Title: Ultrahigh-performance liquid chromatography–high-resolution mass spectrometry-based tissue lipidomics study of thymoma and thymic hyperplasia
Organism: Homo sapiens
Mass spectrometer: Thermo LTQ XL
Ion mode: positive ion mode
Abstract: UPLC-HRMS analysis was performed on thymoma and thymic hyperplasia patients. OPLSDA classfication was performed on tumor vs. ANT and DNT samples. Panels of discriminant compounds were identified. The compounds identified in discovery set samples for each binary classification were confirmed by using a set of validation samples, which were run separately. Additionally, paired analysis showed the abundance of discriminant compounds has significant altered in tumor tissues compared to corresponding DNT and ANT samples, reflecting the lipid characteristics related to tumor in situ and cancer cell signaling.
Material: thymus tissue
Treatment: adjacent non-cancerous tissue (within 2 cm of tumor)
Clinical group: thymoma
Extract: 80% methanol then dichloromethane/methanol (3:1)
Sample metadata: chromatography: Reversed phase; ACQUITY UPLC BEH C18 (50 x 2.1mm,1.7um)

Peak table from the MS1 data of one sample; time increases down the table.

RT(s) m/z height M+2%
1026 105.872 1.9e4 -
1026 106.095 1.1e4 -
1026 460.267 7.2e3 -
1026 926.859 5.6e3 -
1026 464.371 5.6e3 -
1026 897.771 5.2e3 -
1026 186.043 4.7e3 -
1026 122.096 4.3e3 -
1026 272.937 3.9e3 -
1026 957.784 3.9e3 -
1027 931.767 9.3e3 -
1027 105.983 8.5e3 -
1027 1006.874 7.7e3 -
1027 794.579 6.0e3 -
1027 139.122 5.4e3 -
1027 118.122 3.9e3 -
1027 167.154 3.8e3 -
1027 158.117 3.7e3 -
1028 914.814 6.4e4 -
1028 942.844 2.3e4 -
1028 100.111 9.9e3 -
1028 173.201 5.6e3 -
1028 750.732 5.5e3 -
1028 893.756 4.4e3 -
1028 544.455 4.1e3 -
1028 868.743 3.9e3 -
1028 194.060 3.4e3 -
1028 846.292 3.2e3 -
1028 762.767 2.8e3 -
1028 815.708 2.7e3 -
1029 436.340 4.0e4 -
1029 708.509 9.7e3 -
1029 141.113 7.5e3 -
1029 841.723 6.1e3 -
1029 113.070 5.6e3 -
1029 101.871 4.9e3 -
1029 894.755 4.2e3 -
1030 324.216 6.2e4 -
1030 829.723 1.1e4 -
1030 158.963 6.2e3 -
1030 881.836 5.9e3 -
1030 488.392 3.1e3 -
1031 845.697 3.6e3 -
1031 100.075 3.3e3 -
1031 352.247 3.2e3 -
1031 244.190 3.2e3 -
1031 314.268 2.8e3 -
1034 904.729 1.0e4 -
1034 429.271 8.0e3 -
1034 121.124 4.9e3 -
1035 876.709 3.5e4 -
1035 196.752 3.1e4 -
1035 897.727 2.2e4 -
1035 902.717 2.1e4 -
1035 198.649 1.9e4 -
1035 903.908 1.7e4 -
1035 100.761 1.5e4 -
1035 876.601 1.3e4 -
1035 794.589 1.1e4 -
1035 877.976 1.0e4 -
1035 934.854 9.4e3 -
1035 876.570 9.2e3 -
1035 121.119 9.0e3 -
1035 902.644 8.8e3 -
1035 920.825 7.4e3 -
1036 103.316 4.7e4 -
1036 879.836 2.4e4 -
1036 877.037 1.6e4 -
1036 876.559 1.2e4 -
1036 877.180 1.1e4 -
1036 198.652 1.0e4 -
1036 877.095 9.0e3 -
1036 940.829 8.4e3 -
1036 219.328 8.3e3 -
1036 222.419 8.3e3 -
1036 198.654 4.7e3 -
1036 881.753 7.2e4 21
1036 103.540 6.1e4 -
1036 219.203 3.2e4 -
1036 273.493 2.4e4 -
1036 198.646 2.3e4 -
1036 225.707 2.0e4 -
1036 903.880 1.8e4 53
1036 219.454 1.6e4 -
1036 905.803 1.5e4 -
1036 429.257 1.4e4 -
1036 917.823 1.4e4 -
1036 877.083 1.4e4 -
1036 225.957 1.2e4 -
1036 618.129 1.2e4 -
1036 877.963 1.1e4 -
1036 226.209 1.0e4 -
1036 604.496 9.7e3 -
1036 903.991 8.9e3 -
1036 241.458 8.4e3 -
1036 877.990 7.7e3 -
1036 315.374 7.5e3 -
1036 577.442 7.2e3 -
1036 934.787 6.3e3 -
1036 1142.288 6.0e3 -
1036 196.670 5.9e3 -
1036 577.477 5.5e3 -
1036 755.493 5.5e3 -
1037 903.849 7.1e4 -
1037 907.767 5.3e4 20
1037 196.746 3.5e4 -
1037 283.741 3.0e4 -
1037 877.711 2.3e4 -
1037 198.643 2.0e4 -
1037 794.563 1.6e4 -
1037 877.050 1.1e4 -
1037 902.611 9.6e3 -
1037 603.497 8.6e3 -
1037 384.934 8.6e3 -
1037 212.699 7.7e3 -
1037 198.636 7.2e3 -
1037 577.485 6.3e3 -
1037 487.038 6.2e3 -
1037 256.175 5.7e3 -
1037 190.782 5.3e3 -
1037 281.326 5.2e3 -
1038 923.742 1.8e4 -
1038 903.723 1.4e4 -
1038 850.865 1.2e4 -
1038 965.824 8.5e3 -
1038 603.453 6.0e3 -
1038 899.736 5.2e3 -
1038 986.904 5.0e3 -
1038 1111.656 4.5e3 -
1039 858.790 3.7e4 -
1039 196.748 2.3e4 -
1039 832.772 1.5e4 -
1039 884.803 1.1e4 -
1040 855.740 2.0e4 -
1040 980.860 1.7e4 -
1040 502.290 9.3e3 -
1040 198.640 8.9e3 -
1040 933.783 6.5e3 -
1040 871.713 6.4e3 -
1041 196.753 1.7e4 -
1041 780.706 6.6e3 -
1041 768.705 5.5e3 -
1041 123.091 3.9e3 -
1042 700.525 4.3e3 -
1042 785.755 2.9e3 -
1043 982.876 2.9e4 -
1043 860.804 1.1e4 -
1043 886.820 9.8e3 -
1043 870.755 4.8e3 -
1043 1008.891 4.0e3 -
1043 843.739 3.4e3 -
1043 685.201 2.8e3 -
1043 196.154 2.7e3 -
1044 478.291 1.0e4 -
1044 808.774 6.3e3 -
1044 300.200 2.8e3 -
1045 944.860 2.6e4 -
1045 895.770 5.0e3 -
1045 869.753 3.8e3 -
1046 550.626 3.3e3 -
1047 857.753 1.9e4 16
1047 834.788 9.0e3 -
1047 778.762 4.0e3 -
1048 102.125 9.6e3 -
1048 873.728 6.4e3 -
1048 880.867 5.4e3 -
1048 880.799 5.4e3 -
1050 106.544 1.4e4 -
1050 106.655 3.7e3 -
1050 856.812 3.7e3 -
1051 103.429 6.5e4 -
1051 103.541 4.0e4 -
1051 984.890 1.2e4 -
1051 935.800 9.3e3 -
1051 429.245 5.2e3 -
1051 948.855 4.4e3 -
1051 196.675 2.8e3 -
1052 103.764 6.0e4 -
1052 909.785 4.9e4 19
1052 226.211 7.4e3 -
1052 988.921 4.2e3 -
1052 226.461 3.6e3 -
1052 951.772 2.8e3 -
1052 887.799 2.8e3 -
1052 198.655 2.8e3 -
1053 905.865 2.9e4 -
1053 100.873 2.0e4 -
1053 925.758 1.4e4 24
1053 879.851 9.4e3 -
1053 879.794 7.7e3 -
1053 198.644 6.5e3 -
1053 158.081 4.9e3 -
1053 989.926 4.3e3 -
1053 952.776 3.3e3 -
1053 219.707 3.2e3 -
1054 883.770 2.2e4 16
1054 961.894 1.2e4 -
1054 909.854 1.0e4 -
1054 932.914 7.3e3 -
1054 965.798 4.3e3 -
